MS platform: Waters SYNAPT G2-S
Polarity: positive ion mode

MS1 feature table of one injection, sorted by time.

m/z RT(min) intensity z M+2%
463.313 12.61 5.5e2 - -
485.360 12.61 5.2e2 - -
227.124 12.61 5.1e2 - -
174.144 12.61 3.4e2 - -
241.065 12.61 3.2e2 - -
172.129 12.61 2.6e2 - -
535.265 12.61 2.4e2 - -
329.189 12.64 9.4e2 - -
291.231 12.64 8.6e2 - -
479.287 12.64 8.2e2 - -
315.180 12.64 7.5e2 - -
369.356 12.64 7.4e2 - -
391.231 12.64 5.9e2 - -
255.209 12.64 5.4e2 - -
435.260 12.64 5.4e2 - -
720.550 12.64 5.0e2 - -
239.088 12.64 4.1e2 - -
761.597 12.64 3.5e2 - -
395.177 12.64 3.2e2 - -
251.199 12.64 2.4e2 - -
614.502 12.70 7.9e2 - -
321.242 12.70 3.5e2 - -
455.348 12.70 3.0e2 - -
121.094 12.70 2.2e2 - -
217.101 12.73 4.9e2 - -
322.182 12.73 4.8e2 - -
363.254 12.73 4.4e2 - -
88.995 12.73 4.3e2 - -
233.076 12.73 3.1e2 - -
686.493 12.75 7.8e2 - -
597.108 12.75 6.9e2 - -
121.058 12.75 4.5e2 - -
282.280 12.75 4.5e2 - -
350.257 12.75 3.9e2 - -
301.076 12.75 3.7e2 - -
729.523 12.75 3.4e2 - -
402.367 12.75 3.2e2 - -
459.289 12.75 3.1e2 - -
399.220 12.75 2.4e2 - -
325.180 12.79 7.7e2 - -
140.986 12.79 7.2e2 - -
677.502 12.79 2.8e2 - -
405.267 12.79 2.5e2 - -
928.734 12.82 7.4e2 1 -
146.975 12.82 6.1e2 - -
610.202 12.82 4.8e2 - -
663.482 12.82 4.3e2 - -
231.132 12.82 3.7e2 - -
245.225 12.82 3.4e2 - -
611.206 12.82 3.1e2 - -
126.954 12.85 8.9e2 - -
218.151 12.85 5.8e2 - -
607.417 12.85 5.0e2 - -
561.248 12.85 4.7e2 - -
627.242 12.85 3.0e2 - -
105.027 12.85 3.0e2 - -
91.498 12.91 6.5e2 - -
167.088 12.91 6.4e2 - -
188.088 12.91 5.2e2 - -
219.132 12.91 4.9e2 - -
734.570 12.91 4.1e2 - -
147.062 12.91 3.9e2 - -
250.176 12.91 3.8e2 - -
233.152 12.91 3.8e2 - -
174.072 12.91 3.8e2 - -
150.080 12.91 3.8e2 - -
760.609 12.91 3.6e2 - -
142.093 12.91 3.5e2 - -
397.276 12.91 3.4e2 - -
257.226 12.91 3.3e2 - -
112.089 12.91 2.5e2 - -
510.378 12.94 7.4e2 - -
606.989 12.94 7.3e2 - -
664.529 12.94 7.1e2 - -
689.560 12.94 4.1e2 - -
196.152 12.94 3.8e2 - -
451.182 12.94 3.3e2 - -
105.947 12.98 8.7e2 - -
87.997 12.98 6.9e2 - -
173.076 12.98 6.3e2 - -
283.263 12.98 6.2e2 - -
167.981 12.98 5.4e2 - -
570.473 12.98 4.9e2 - -
818.400 12.98 4.8e2 - -
176.100 12.98 3.7e2 - -
229.118 12.98 3.5e2 - -
159.061 12.98 2.9e2 - -
182.958 13.01 9.0e2 - -
141.953 13.01 7.2e2 - -
419.289 13.01 6.3e2 - -
789.631 13.01 4.9e2 - -
114.085 13.01 3.8e2 - -
692.519 13.01 3.7e2 - -
165.986 13.04 8.5e2 - -
393.304 13.04 5.6e2 - -
125.065 13.04 5.5e2 - -
78.992 13.04 5.5e2 - -
413.296 13.04 5.1e2 - -
615.472 13.04 4.7e2 - -
752.617 13.04 4.4e2 - -
